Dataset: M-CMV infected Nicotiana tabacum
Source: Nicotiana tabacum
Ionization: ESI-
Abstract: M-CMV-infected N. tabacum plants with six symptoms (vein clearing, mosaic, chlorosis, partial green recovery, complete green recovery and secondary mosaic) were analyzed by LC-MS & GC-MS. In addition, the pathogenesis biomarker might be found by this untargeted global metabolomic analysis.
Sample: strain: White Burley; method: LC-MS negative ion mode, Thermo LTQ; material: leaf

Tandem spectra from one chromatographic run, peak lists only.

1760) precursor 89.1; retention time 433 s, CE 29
88.8 999
87.8 68

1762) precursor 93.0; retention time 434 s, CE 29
92.8 999
73.9 9

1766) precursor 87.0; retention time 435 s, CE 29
86.7 999
85.9 158

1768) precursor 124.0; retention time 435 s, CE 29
61.6 999
79.6 922
123.9 539
104.9 201
103.9 60
59.8 58
91.8 37
90.9 22
78.9 22

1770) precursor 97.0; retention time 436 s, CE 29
96.8 999
52.7 35

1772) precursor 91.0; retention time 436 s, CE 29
90.7 999
89.0 8
70.9 5

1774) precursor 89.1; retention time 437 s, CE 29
88.8 999
88.0 140

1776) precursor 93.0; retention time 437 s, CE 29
92.8 999
60.9 5
89.9 2
62.0 1

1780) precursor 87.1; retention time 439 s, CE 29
86.8 999
85.8 80

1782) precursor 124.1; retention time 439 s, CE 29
61.6 999
79.7 603
123.9 371
104.9 115
78.9 98
103.8 66
91.9 42
60.6 29
92.9 24

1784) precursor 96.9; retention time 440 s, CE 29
96.6 999
52.7 37

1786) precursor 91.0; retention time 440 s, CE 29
90.7 999
89.8 70

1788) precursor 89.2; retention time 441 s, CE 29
88.8 999
70.7 11

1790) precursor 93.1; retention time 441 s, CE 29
92.7 999
72.9 2

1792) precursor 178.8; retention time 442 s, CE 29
134.8 999
160.8 324
142.8 168
118.7 104
88.8 100
148.6 45
116.9 33
150.0 32
130.9 25
133.0 25
140.8 22
124.8 22
101.1 21
106.4 21

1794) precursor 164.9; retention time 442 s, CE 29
136.9 999
148.9 863
101.8 828
121.0 665
135.8 345
132.9 313
147.0 274
73.8 266
164.9 235
102.8 218
100.8 212
118.7 210
74.7 206
135.0 156
120.0 114
86.9 106
59.8 99
91.7 95
131.9 92
149.8 91
99.8 84
60.7 75

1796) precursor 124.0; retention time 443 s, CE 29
61.8 999
79.7 759
123.8 567
78.9 107
104.9 99
103.7 86
91.8 59
59.8 46
92.7 21

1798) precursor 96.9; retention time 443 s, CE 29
96.6 999
52.7 41

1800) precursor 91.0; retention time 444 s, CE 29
90.9 999
59.0 8
89.0 5

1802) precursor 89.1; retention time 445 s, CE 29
88.9 999
87.9 101

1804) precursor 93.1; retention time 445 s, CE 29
92.8 999
72.9 5

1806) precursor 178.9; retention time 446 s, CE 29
134.7 999
161.0 438
142.9 196
118.8 158
88.8 140
160.4 90
158.9 44
130.8 39
106.4 30
132.8 24
100.9 23
149.9 22
150.9 22
117.0 21
148.8 21

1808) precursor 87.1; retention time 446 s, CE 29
86.7 999
85.9 92

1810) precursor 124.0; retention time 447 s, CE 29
61.7 999
79.6 808
123.9 507
104.9 161
59.7 49
103.8 48
78.5 44
91.9 24

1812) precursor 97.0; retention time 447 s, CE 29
96.6 999
52.7 27

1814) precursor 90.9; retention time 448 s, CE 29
90.8 999
72.9 2

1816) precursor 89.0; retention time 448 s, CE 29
88.8 999
87.9 130

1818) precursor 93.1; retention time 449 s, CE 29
92.8 999
92.0 66

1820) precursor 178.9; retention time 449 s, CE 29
134.9 999
160.8 487
142.9 260
134.3 236
118.8 166
88.7 141
158.9 68
86.8 63
130.9 62
179.2 32
150.0 31
100.6 30
149.0 25
152.0 23
112.9 21

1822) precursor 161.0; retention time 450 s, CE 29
116.8 999
132.9 943
100.7 880
130.8 720
115.0 259
72.9 218
88.7 210
143.0 178
160.9 170
58.8 149
84.8 125
96.9 114
82.7 96
129.8 90
112.8 90
70.8 70
86.8 66
118.0 63
80.8 47
112.0 40
98.9 35
131.7 31
